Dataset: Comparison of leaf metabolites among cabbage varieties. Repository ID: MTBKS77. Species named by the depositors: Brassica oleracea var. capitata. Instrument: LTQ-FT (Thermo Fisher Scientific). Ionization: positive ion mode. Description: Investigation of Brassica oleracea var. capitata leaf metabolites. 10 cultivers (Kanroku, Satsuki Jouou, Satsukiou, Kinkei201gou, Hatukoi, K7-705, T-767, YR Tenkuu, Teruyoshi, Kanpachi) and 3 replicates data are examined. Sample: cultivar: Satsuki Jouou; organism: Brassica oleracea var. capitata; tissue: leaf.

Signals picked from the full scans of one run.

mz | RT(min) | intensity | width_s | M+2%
611.277 | 56.23 | 7.9e3 | 13 | -
541.282 | 56.26 | 3.7e4 | 33 | -
551.854 | 56.26 | 3.4e4 | 18 | -
311.999 | 56.26 | 2.9e4 | 7 | -
534.937 | 56.26 | 2.8e4 | 20 | -
377.042 | 56.26 | 2.8e4 | 36 | -
309.986 | 56.26 | 2.3e4 | 8 | -
269.948 | 56.26 | 2.1e4 | 16 | -
835.413 | 56.26 | 1.8e4 | 25 | -
610.240 | 56.26 | 1.6e4 | 43 | -
553.262 | 56.26 | 1.5e4 | 11 | -
829.390 | 56.26 | 1.4e4 | 26 | -
545.945 | 56.26 | 1.4e4 | 10 | -
819.919 | 56.26 | 1.3e4 | 26 | -
1217.519 | 56.26 | 1.2e4 | 43 | -
1125.728 | 56.26 | 8.0e3 | 16 | -
1081.225 | 56.29 | 1.9e4 | 8 | -
359.743 | 56.29 | 9.8e3 | 45 | -
810.978 | 56.29 | 9.4e3 | 20 | -
818.435 | 56.29 | 8.8e3 | 23 | -
625.255 | 56.29 | 7.8e3 | 13 | -
311.991 | 56.32 | 2.1e4 | 11 | -
812.405 | 56.32 | 1.2e4 | 11 | -
215.849 | 56.32 | 9.6e3 | 23 | -
551.330 | 56.32 | 7.6e3 | 25 | -
843.456 | 56.34 | 9.2e3 | 27 | -
1360.714 | 56.34 | 7.3e3 | 16 | -
265.949 | 56.34 | 6.7e3 | 21 | -
626.345 | 56.37 | 1.3e4 | 23 | -
307.989 | 56.40 | 2.2e4 | 18 | -
309.986 | 56.40 | 1.5e4 | 18 | -
810.327 | 56.40 | 1.4e4 | 10 | -
268.954 | 56.40 | 7.0e3 | 17 | -
497.746 | 56.42 | 1.3e4 | 13 | -
1103.641 | 56.42 | 8.2e3 | 41 | -
312.998 | 56.48 | 3.3e4 | 13 | -
269.809 | 56.48 | 1.2e4 | 38 | -
540.592 | 56.48 | 8.4e3 | 25 | -
818.837 | 56.48 | 8.3e3 | 8 | -
1361.157 | 56.48 | 8.1e3 | 33 | -
308.992 | 56.48 | 8.1e3 | 12 | -
380.021 | 56.48 | 8.0e3 | 14 | -
1125.617 | 56.48 | 7.4e3 | 12 | -
306.980 | 56.56 | 9.6e3 | 17 | -
609.221 | 56.59 | 7.6e3 | 13 | -
541.615 | 56.68 | 9.8e3 | 17 | -
265.954 | 56.71 | 4.3e4 | 10 | -
236.184 | 56.73 | 4.8e4 | 17 | -
539.634 | 56.82 | 1.5e4 | 10 | -
236.184 | 56.85 | 5.6e4 | 7 | -
541.282 | 56.85 | 2.5e4 | 12 | -
1336.881 | 56.85 | 7.2e3 | 19 | -
